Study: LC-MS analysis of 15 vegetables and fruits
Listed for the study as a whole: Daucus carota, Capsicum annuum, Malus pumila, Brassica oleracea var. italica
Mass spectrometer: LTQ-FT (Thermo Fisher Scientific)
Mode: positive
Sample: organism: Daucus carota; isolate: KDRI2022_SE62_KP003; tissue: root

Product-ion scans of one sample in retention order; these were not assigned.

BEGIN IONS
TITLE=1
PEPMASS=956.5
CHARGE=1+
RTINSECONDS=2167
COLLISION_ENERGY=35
415.2 69
445.4 94
478.3 59
496.2 108
512.3 51
514.3 201
552.2 77
577.3 178
585.4 182
595.4 158
613.3 999
671.4 331
742.3 126
809.3 184
819.5 97
837.4 123
920.4 53
938.4 119
END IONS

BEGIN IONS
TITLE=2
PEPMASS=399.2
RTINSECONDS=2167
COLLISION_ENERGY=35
130.9 213
147.9 25
160.9 57
163.0 647
175.1 27
183.1 22
189.1 41
201.0 110
205.0 54
219.0 176
219.9 69
237.0 999
258.9 27
294.9 45
318.4 30
339.4 23
353.2 44
381.1 67
END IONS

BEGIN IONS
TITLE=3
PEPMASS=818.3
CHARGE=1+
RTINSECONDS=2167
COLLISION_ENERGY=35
256.9 316
277.1 254
341.3 380
379.2 609
425.2 278
638.0 314
708.4 503
718.6 440
724.2 268
754.5 335
768.5 999
773.4 452
774.2 283
782.0 439
783.0 383
794.9 453
799.4 754
800.2 268
END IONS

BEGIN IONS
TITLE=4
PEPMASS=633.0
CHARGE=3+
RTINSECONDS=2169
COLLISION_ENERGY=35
506.0 438
535.5 109
557.1 347
557.7 179
565.3 183
598.0 95
604.3 906
618.8 89
621.2 159
743.1 153
808.4 93
826.4 90
887.4 203
888.4 94
905.2 225
917.9 95
926.7 999
927.5 297
END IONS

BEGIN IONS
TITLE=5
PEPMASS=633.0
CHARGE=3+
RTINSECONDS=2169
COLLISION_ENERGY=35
505.8 198
506.5 150
536.4 77
557.3 651
565.1 132
598.4 117
604.4 972
618.6 137
621.0 103
743.2 157
812.6 94
826.4 77
887.3 160
905.2 319
906.1 99
917.7 78
926.7 999
927.6 314
END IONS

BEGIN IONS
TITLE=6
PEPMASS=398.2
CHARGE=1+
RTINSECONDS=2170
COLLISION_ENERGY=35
132.7 47
147.0 82
153.1 137
163.2 60
165.0 61
183.0 240
189.1 76
200.8 180
214.8 39
219.0 999
248.9 64
258.8 150
261.3 41
276.6 46
294.8 508
380.2 182
381.1 63
389.6 99
END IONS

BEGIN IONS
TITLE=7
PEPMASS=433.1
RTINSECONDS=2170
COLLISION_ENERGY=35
126.9 999
144.9 40
162.9 48
225.1 20
271.1 93
289.0 45
307.0 67
387.0 29
389.4 22
396.8 24
414.4 36
415.3 35
END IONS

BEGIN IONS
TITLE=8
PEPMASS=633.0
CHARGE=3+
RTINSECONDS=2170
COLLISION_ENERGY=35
506.0 468
536.1 125
557.2 527
557.9 145
565.2 202
598.0 191
598.8 75
604.3 992
619.0 89
620.9 86
627.3 77
743.2 155
887.4 184
888.5 88
904.9 194
905.8 275
926.7 999
927.7 203
END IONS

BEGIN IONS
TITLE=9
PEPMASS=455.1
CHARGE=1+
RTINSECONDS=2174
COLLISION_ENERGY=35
184.9 85
227.1 22
267.1 113
311.1 183
329.1 999
353.2 98
393.1 530
395.2 653
437.1 106
END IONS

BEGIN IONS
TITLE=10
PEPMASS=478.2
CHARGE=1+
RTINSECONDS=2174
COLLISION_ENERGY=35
149.3 37
199.4 35
248.8 27
254.7 53
257.2 31
326.5 40
331.2 37
344.1 73
349.9 24
373.3 27
404.6 37
415.2 52
418.3 53
428.3 32
433.0 999
436.5 26
460.3 147
461.2 37
END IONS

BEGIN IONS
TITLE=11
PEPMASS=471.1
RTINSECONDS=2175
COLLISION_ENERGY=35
306.1 83
312.2 49
317.4 50
327.0 81
345.1 999
353.2 81
358.3 45
367.3 92
369.1 672
379.0 38
385.9 32
397.3 42
409.2 614
411.2 929
427.2 78
429.1 44
452.1 142
453.0 432
END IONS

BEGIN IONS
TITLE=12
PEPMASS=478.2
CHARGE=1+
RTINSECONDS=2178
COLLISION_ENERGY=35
229.6 21
345.2 56
389.4 38
396.3 44
423.7 37
428.6 49
433.0 999
433.7 28
460.4 35
469.6 70
END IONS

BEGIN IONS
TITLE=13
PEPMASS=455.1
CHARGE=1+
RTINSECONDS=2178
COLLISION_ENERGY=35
185.0 69
267.2 94
269.0 20
311.1 187
329.1 999
353.1 103
393.2 549
395.1 559
437.2 88
END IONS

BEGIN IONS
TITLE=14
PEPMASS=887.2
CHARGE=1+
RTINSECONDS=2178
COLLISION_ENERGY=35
275.1 151
342.1 105
353.2 562
442.4 208
454.5 428
455.1 999
515.5 281
598.3 193
652.3 199
697.3 184
757.3 109
761.1 105
786.0 192
832.0 142
833.5 138
839.5 364
843.3 259
869.6 204
END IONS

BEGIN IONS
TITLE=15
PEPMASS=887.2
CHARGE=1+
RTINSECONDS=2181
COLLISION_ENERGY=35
335.1 326
353.1 999
365.1 205
370.9 133
417.4 121
455.0 526
506.1 131
574.7 83
587.9 133
715.0 149
736.0 136
773.5 81
780.7 115
798.3 178
822.7 531
838.6 223
854.9 121
869.4 259
END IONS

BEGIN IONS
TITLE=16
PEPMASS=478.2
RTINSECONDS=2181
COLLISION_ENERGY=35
365.4 29
369.2 29
371.1 27
406.1 30
411.7 33
433.1 999
END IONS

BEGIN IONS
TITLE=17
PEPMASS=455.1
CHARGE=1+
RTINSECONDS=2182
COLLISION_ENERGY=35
185.0 86
267.0 116
269.2 26
311.0 190
329.1 999
353.1 114
393.2 531
395.1 644
437.1 124
END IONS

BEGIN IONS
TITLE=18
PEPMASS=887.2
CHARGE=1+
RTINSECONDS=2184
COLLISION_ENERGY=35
275.0 43
335.2 286
339.3 66
353.2 264
430.7 73
455.0 999
457.3 147
543.2 123
595.6 172
657.0 110
662.5 40
681.6 34
684.1 194
757.3 40
759.7 210
781.0 90
815.9 315
END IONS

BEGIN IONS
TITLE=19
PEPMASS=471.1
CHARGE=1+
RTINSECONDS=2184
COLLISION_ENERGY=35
165.0 21
267.0 40
306.5 64
327.0 83
345.1 587
351.0 120
356.5 28
369.0 745
409.2 558
411.1 999
412.2 28
424.2 45
443.7 145
453.2 332
455.0 82
462.1 58
END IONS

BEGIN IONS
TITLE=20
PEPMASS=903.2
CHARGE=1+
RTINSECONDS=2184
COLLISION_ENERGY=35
260.6 22
291.1 39
351.2 168
369.1 639
453.2 87
470.9 999
604.5 41
615.0 132
758.9 403
803.3 37
843.3 32
846.6 24
885.3 41
891.0 50
END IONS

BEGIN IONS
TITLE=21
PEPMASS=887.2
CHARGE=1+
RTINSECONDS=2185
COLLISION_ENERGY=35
312.0 191
335.0 393
346.3 420
352.9 470
410.5 182
411.6 258
455.2 393
684.3 228
719.1 355
788.3 237
794.6 487
819.6 227
847.3 813
860.2 545
865.3 374
870.1 486
871.5 999
877.4 579
END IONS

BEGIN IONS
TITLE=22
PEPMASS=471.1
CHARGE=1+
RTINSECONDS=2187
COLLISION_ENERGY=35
218.9 27
309.0 23
324.1 36
327.1 145
345.1 805
351.3 51
369.0 999
409.2 698
411.1 765
415.0 25
427.2 26
453.2 469
459.8 53
END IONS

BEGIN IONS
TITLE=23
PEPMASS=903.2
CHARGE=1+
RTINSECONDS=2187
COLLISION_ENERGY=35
297.0 35
309.0 113
351.1 200
369.0 383
452.9 80
453.6 78
470.9 999
568.2 41
615.0 139
759.0 393
802.4 60
803.3 117
843.2 81
881.0 68
884.3 53
885.2 110
891.6 77
893.7 49
END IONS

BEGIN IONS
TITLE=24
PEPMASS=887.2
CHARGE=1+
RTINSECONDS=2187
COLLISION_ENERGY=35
275.8 318
335.8 304
354.1 436
451.4 286
471.7 543
486.6 310
668.4 545
736.2 679
755.1 190
821.3 270
838.9 352
841.1 271
842.2 150
845.1 755
850.3 999
869.4 372
870.2 329
871.3 429
END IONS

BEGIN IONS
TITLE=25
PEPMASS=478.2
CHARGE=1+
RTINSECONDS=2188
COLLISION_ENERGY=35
221.2 39
251.3 34
271.1 29
335.2 46
344.2 33
356.2 25
377.0 73
407.5 28
411.9 51
433.4 297
434.2 999
439.1 64
442.3 56
456.9 72
458.4 49
461.2 126
467.2 81
471.0 51
END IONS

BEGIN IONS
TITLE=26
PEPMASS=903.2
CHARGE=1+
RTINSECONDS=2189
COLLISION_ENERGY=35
302.7 37
309.1 49
351.0 524
369.0 355
427.2 33
453.1 50
471.0 999
615.0 101
681.6 38
735.7 61
759.0 253
765.4 29
769.5 21
801.6 31
828.8 58
840.1 29
887.4 176
END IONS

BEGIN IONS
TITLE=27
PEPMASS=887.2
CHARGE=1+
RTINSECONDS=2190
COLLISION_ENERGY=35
335.2 470
354.1 452
456.1 594
541.2 168
678.2 804
714.9 518
724.4 230
725.4 212
762.1 509
767.0 419
773.4 999
799.7 168
843.4 454
847.9 843
852.3 323
868.5 293
870.9 891
875.9 396
END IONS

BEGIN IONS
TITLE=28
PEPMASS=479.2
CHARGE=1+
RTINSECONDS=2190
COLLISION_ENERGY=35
184.9 31
198.7 42
260.2 34
269.3 50
293.8 85
334.9 58
344.3 55
378.4 27
383.2 28
397.4 75
405.3 176
415.6 42
421.9 86
433.8 999
436.3 40
441.6 33
450.4 128
461.0 171
END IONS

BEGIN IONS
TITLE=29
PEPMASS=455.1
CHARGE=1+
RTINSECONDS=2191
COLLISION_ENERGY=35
185.1 104
186.1 51
267.2 106
268.1 75
311.1 156
312.1 189
329.1 681
330.2 999
353.1 61
354.2 143
393.1 151
394.2 756
395.2 233
396.1 769
437.1 22
438.2 151
END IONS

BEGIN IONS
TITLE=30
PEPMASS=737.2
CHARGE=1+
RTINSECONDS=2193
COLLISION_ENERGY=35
233.1 77
297.1 89
309.2 270
311.2 296
345.1 72
471.1 46
509.1 77
515.1 80
515.9 43
527.0 132
533.4 57
545.1 999
556.8 42
574.6 107
670.7 53
701.4 62
704.4 102
727.4 77
END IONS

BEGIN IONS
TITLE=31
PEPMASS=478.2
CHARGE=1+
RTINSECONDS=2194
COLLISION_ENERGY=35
217.2 165
275.1 159
291.1 191
327.3 97
339.2 80
346.3 100
350.4 75
352.8 174
363.2 95
407.2 119
411.9 70
415.7 335
433.0 511
434.1 999
449.3 102
461.4 561
464.6 224
469.8 150
END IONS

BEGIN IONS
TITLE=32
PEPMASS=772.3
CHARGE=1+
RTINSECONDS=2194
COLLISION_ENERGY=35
297.0 98
309.1 228
311.1 378
321.1 30
327.0 35
339.2 57
375.2 37
381.0 27
509.5 31
526.5 25
527.3 103
545.1 539
557.0 24
575.1 999
609.8 34
674.4 33
736.4 173
737.0 713
END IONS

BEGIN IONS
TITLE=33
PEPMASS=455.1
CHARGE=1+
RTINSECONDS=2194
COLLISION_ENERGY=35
185.0 109
186.0 39
267.0 103
268.1 71
311.1 154
312.1 155
329.2 999
330.1 698
331.1 22
353.1 65
354.2 104
393.2 351
394.1 652
395.1 473
396.1 586
437.2 59
438.2 117
END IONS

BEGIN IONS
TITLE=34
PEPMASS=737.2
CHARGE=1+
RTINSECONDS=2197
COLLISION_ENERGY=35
297.1 475
309.3 497
311.1 577
358.4 148
387.1 222
527.2 193
534.1 166
538.6 107
545.2 999
571.4 119
575.3 171
614.4 154
656.5 205
676.7 133
678.2 130
682.3 236
706.6 247
719.4 153
END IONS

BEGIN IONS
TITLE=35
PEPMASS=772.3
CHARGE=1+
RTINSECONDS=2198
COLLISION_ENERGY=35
297.2 98
309.2 223
311.2 563
321.2 47
326.8 59
399.3 26
459.1 23
509.2 62
526.7 57
527.5 38
538.9 29
545.0 551
574.9 900
643.1 40
680.7 31
735.5 46
736.8 999
754.3 25
END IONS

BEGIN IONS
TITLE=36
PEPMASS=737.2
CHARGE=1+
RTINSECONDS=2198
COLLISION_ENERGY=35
309.2 539
310.3 263
321.0 264
424.4 310
441.3 340
509.4 330
510.3 282
545.3 765
546.1 704
575.1 999
648.8 781
658.6 368
671.6 354
677.9 760
685.3 275
715.9 463
719.6 264
720.4 415
END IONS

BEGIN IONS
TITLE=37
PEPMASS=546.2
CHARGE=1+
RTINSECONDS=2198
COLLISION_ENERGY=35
193.0 68
354.8 105
464.9 60
500.9 999
517.0 37
END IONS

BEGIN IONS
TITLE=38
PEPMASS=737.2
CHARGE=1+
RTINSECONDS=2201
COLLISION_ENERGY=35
261.2 199
279.1 172
297.1 153
309.0 357
311.2 442
387.1 161
509.0 273
515.8 193
523.1 162
527.2 308
532.8 229
533.9 412
545.1 999
677.8 152
711.8 273
716.7 206
718.7 158
720.8 224
END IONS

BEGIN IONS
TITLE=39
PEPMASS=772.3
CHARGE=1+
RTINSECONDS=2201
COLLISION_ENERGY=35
297.2 29
309.2 104
311.2 301
321.2 57
327.0 59
363.2 29
447.3 22
465.1 21
489.1 22
508.8 38
527.1 46
545.1 446
556.9 26
575.0 788
695.3 25
712.7 24
736.8 999
END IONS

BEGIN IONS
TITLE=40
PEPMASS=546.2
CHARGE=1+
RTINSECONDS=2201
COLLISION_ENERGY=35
193.0 33
354.9 76
464.9 27
500.8 999
END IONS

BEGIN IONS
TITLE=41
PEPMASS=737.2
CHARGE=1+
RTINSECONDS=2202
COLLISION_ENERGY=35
297.3 280
298.1 169
311.2 267
328.5 296
354.3 213
404.3 202
508.9 213
515.4 199
535.1 180
546.2 999
548.1 187
558.3 207
567.0 191
606.3 249
705.3 535
714.5 391
720.1 470
728.4 576
END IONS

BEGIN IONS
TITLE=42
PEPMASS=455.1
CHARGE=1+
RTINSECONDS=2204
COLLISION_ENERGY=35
184.9 105
267.1 143
311.1 179
329.1 999
330.2 21
353.1 112
393.1 613
395.2 649
437.2 152
END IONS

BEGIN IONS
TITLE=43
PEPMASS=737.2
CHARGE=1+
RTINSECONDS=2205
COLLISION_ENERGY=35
322.2 181
423.1 196
458.0 228
510.3 300
526.2 184
528.0 351
535.0 262
545.1 802
546.1 999
567.4 176
575.0 215
608.4 197
655.7 319
662.7 224
695.2 318
696.6 400
698.2 395
706.3 446
END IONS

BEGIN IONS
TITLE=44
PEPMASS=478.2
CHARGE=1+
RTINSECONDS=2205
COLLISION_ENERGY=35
212.0 244
217.1 227
234.9 232
308.2 190
345.9 462
346.8 322
349.3 538
364.5 361
379.2 257
404.1 213
409.8 312
433.0 690
435.3 328
459.8 506
465.5 999
467.0 225
468.8 584
470.3 499
END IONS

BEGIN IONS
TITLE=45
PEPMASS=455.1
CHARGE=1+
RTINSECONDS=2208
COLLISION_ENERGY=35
184.9 69
267.1 142
269.0 22
311.1 229
329.1 999
330.1 20
353.2 128
393.1 580
395.2 639
396.2 24
436.6 36
437.2 139
END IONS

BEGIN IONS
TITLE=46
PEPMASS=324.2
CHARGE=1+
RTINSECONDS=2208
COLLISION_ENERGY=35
212.1 29
268.1 999
END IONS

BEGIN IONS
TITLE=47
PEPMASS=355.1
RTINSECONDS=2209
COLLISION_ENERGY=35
144.9 33
162.9 999
187.0 40
193.0 104
215.1 39
336.4 24
337.4 29
END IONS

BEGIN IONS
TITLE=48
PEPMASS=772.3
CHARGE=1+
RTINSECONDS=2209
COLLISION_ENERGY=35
298.2 143
311.0 136
322.3 104
512.1 127
545.2 473
546.2 558
569.2 122
575.0 127
576.0 405
586.6 239
625.4 513
626.4 165
705.5 108
721.1 118
729.6 220
736.8 290
738.0 999
754.6 114
END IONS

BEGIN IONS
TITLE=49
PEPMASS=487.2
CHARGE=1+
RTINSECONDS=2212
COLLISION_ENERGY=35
243.2 115
295.1 72
308.0 108
309.0 71
325.3 635
335.1 195
336.4 64
337.2 95
358.1 239
371.1 57
373.4 82
383.3 127
385.3 95
443.3 126
451.3 173
469.1 999
472.2 107
478.0 100
END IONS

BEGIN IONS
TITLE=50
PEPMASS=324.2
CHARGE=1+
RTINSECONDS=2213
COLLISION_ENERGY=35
212.1 31
268.1 999
END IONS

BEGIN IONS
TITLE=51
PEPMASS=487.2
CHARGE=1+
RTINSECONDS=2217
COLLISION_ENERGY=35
180.0 258
316.1 248
325.3 999
336.7 268
354.9 469
356.2 429
383.2 272
384.1 228
385.1 360
418.9 341
442.3 341
451.1 321
457.3 313
464.8 322
468.3 274
469.3 669
478.0 290
479.6 309
END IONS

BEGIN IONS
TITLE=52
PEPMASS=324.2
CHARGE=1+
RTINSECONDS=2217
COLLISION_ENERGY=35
212.1 32
268.1 999
END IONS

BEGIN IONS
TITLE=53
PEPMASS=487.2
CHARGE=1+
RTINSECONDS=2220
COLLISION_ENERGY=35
242.3 102
259.1 103
261.0 109
312.4 135
325.2 774
372.7 103
385.8 92
397.2 110
399.4 257
402.7 120
405.2 147
411.7 195
421.4 308
422.4 91
443.1 554
468.3 188
469.3 999
477.8 196
END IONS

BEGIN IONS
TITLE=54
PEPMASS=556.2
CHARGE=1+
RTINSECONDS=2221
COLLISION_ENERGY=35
187.0 63
311.3 114
323.2 134
328.2 39
341.1 999
358.8 284
394.3 54
440.1 54
441.3 39
465.9 43
482.0 37
502.7 44
503.3 238
513.7 47
520.5 137
521.2 75
537.6 95
538.7 65
END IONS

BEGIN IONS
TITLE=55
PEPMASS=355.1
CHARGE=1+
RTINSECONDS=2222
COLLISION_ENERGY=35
136.0 20
144.9 35
146.0 47
162.9 793
164.0 999
314.7 35
332.7 20
338.3 51
346.8 45
END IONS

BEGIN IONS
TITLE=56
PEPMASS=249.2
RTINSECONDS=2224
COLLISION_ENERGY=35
100.8 56
114.8 361
116.9 142
132.8 25
135.0 23
172.9 999
174.9 69
189.0 23
191.1 29
192.9 80
203.0 29
206.9 21
221.1 36
230.9 244
END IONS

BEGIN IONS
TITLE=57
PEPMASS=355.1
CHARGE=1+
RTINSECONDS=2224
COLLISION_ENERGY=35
135.1 21
145.7 48
162.9 802
163.9 999
193.0 37
194.0 79
201.9 24
293.2 23
312.3 33
314.8 51
320.1 47
338.4 88
346.8 99
END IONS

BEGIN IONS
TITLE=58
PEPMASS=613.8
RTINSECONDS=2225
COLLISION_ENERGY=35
399.0 397
427.1 248
435.2 226
449.0 276
451.2 248
457.0 282
467.6 294
493.3 298
506.0 237
525.0 282
559.0 381
561.1 508
564.9 518
569.2 421
575.9 277
590.3 513
595.1 999
607.4 375
END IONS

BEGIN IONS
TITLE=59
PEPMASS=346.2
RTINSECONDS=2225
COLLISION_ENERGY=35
131.0 498
133.1 58
149.0 999
165.8 74
187.1 37
201.1 149
215.1 244
226.9 50
229.0 754
255.8 40
265.1 41
283.2 59
290.1 28
300.1 35
308.9 42
310.1 55
328.1 402
337.2 42
END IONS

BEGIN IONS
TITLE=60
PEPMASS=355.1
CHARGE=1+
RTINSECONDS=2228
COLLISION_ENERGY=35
145.1 36
146.0 21
162.9 896
163.9 999
193.0 61
193.9 154
338.2 51
347.1 39
END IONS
